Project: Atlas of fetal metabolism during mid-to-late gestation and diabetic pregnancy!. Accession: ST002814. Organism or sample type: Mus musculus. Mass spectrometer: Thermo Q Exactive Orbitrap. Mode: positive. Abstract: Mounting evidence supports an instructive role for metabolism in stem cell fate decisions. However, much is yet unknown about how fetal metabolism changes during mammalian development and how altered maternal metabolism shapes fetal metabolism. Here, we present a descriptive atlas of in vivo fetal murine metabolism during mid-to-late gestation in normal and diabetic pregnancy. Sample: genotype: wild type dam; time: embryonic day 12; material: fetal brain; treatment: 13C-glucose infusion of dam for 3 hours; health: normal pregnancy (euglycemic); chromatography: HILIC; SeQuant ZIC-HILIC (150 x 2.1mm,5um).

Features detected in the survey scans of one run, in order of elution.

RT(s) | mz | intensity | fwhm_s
14 | 212.1255 | 4.1e4 | 27
21 | 299.1590 | 3.9e3 | 38
21 | 150.0757 | 3.5e3 | 20
25 | 141.0653 | 4.0e3 | 41
28 | 247.2258 | 4.7e3 | 41
28 | 290.0332 | 4.6e3 | 55
28 | 218.1097 | 3.9e3 | 24
31 | 255.0683 | 4.2e3 | 27
31 | 382.0387 | 4.1e3 | 48
35 | 294.1322 | 4.3e3 | 27
35 | 210.0715 | 4.2e3 | 58
35 | 230.1298 | 3.6e3 | 17
38 | 210.1849 | 5.1e3 | 34
38 | 166.0493 | 4.4e3 | 55
38 | 89.0712 | 4.1e3 | 45
38 | 116.1069 | 3.9e3 | 24
42 | 257.0986 | 5.7e3 | 65
42 | 134.0808 | 5.0e3 | 38
42 | 126.0523 | 4.8e3 | 55
42 | 283.1017 | 4.0e3 | 27
42 | 214.9828 | 3.9e3 | 20
45 | 194.1534 | 5.3e3 | 41
45 | 122.0061 | 3.9e3 | 58
49 | 380.3354 | 4.5e3 | 27
52 | 154.9897 | 3.8e4 | 68
52 | 212.1303 | 3.7e4 | 21
52 | 196.0161 | 1.5e4 | 62
52 | 253.1464 | 5.8e3 | 38
52 | 194.1284 | 4.8e3 | 24
52 | 399.2108 | 4.8e3 | 62
52 | 240.1348 | 4.8e3 | 48
52 | 156.9901 | 4.7e3 | 31
52 | 424.1840 | 4.6e3 | 62
55 | 201.1844 | 4.7e3 | 62
55 | 112.0505 | 4.2e3 | 24
55 | 177.0853 | 4.2e3 | 55
59 | 118.0522 | 6.2e3 | 31
59 | 315.1487 | 5.2e3 | 24
59 | 233.9818 | 5.0e3 | 31
59 | 309.1795 | 4.8e3 | 41
59 | 146.1170 | 4.7e3 | 31
59 | 211.0664 | 4.6e3 | 31
59 | 213.0156 | 4.4e3 | 27
59 | 460.0331 | 4.4e3 | 20
59 | 174.0755 | 4.1e3 | 27
59 | 245.2101 | 3.9e3 | 48
59 | 148.0340 | 3.8e3 | 31
62 | 113.9635 | 7.0e3 | 45
62 | 167.0810 | 4.8e3 | 51
62 | 258.2053 | 4.6e3 | 62
62 | 241.1435 | 4.4e3 | 17
62 | 89.1076 | 3.9e3 | 51
62 | 180.1126 | 3.4e3 | 20
66 | 171.1849 | 1.0e4 | 48
66 | 239.1480 | 6.0e3 | 21
66 | 207.1331 | 4.6e3 | 24
66 | 478.0263 | 4.3e3 | 41
66 | 163.0747 | 4.2e3 | 21
66 | 81.0174 | 4.1e3 | 38
66 | 135.0800 | 3.8e3 | 17
69 | 212.1787 | 4.1e4 | 34
69 | 104.0997 | 5.8e3 | 21
73 | 118.0721 | 6.5e3 | 31
73 | 213.0637 | 4.7e3 | 31
79 | 212.0127 | 9.3e4 | 41
88 | 702.5035 | 2.4e5 | 17
94 | 78.5033 | 2.4e5 | 20
94 | 452.3925 | 2.4e5 | 11
94 | 87.1751 | 2.3e5 | 14
94 | 433.3293 | 2.0e5 | 20
96 | 335.2526 | 2.5e5 | 22
96 | 240.2313 | 2.4e5 | 25
99 | 319.2734 | 2.4e5 | 17
99 | 147.1163 | 1.6e5 | 25
102 | 165.1632 | 2.4e5 | 28
102 | 189.1116 | 2.1e5 | 25
108 | 227.1633 | 2.5e5 | 20
108 | 281.2493 | 2.3e5 | 20
108 | 127.1114 | 1.9e5 | 17
111 | 346.2573 | 2.2e5 | 22
113 | 137.0957 | 2.4e5 | 25
113 | 110.1045 | 2.4e5 | 28
113 | 774.5396 | 2.3e5 | 17
113 | 119.0853 | 2.0e5 | 14
113 | 279.1582 | 1.9e5 | 26
119 | 276.1798 | 2.4e5 | 26
119 | 258.1690 | 2.3e5 | 23
119 | 121.1010 | 1.9e5 | 11
122 | 275.1955 | 1.8e5 | 24
122 | 301.1271 | 1.6e5 | 12
122 | 299.2472 | 1.2e5 | 24
125 | 260.1848 | 2.2e5 | 21
125 | 143.1255 | 1.3e5 | 46
128 | 124.0867 | 1.8e5 | 21
128 | 206.1380 | 1.6e5 | 40
128 | 299.3610 | 1.0e5 | 19
128 | 311.3043 | 9.8e4 | 31
128 | 246.1327 | 7.7e4 | 41
131 | 282.2428 | 2.4e5 | 22
131 | 168.1225 | 2.0e5 | 31
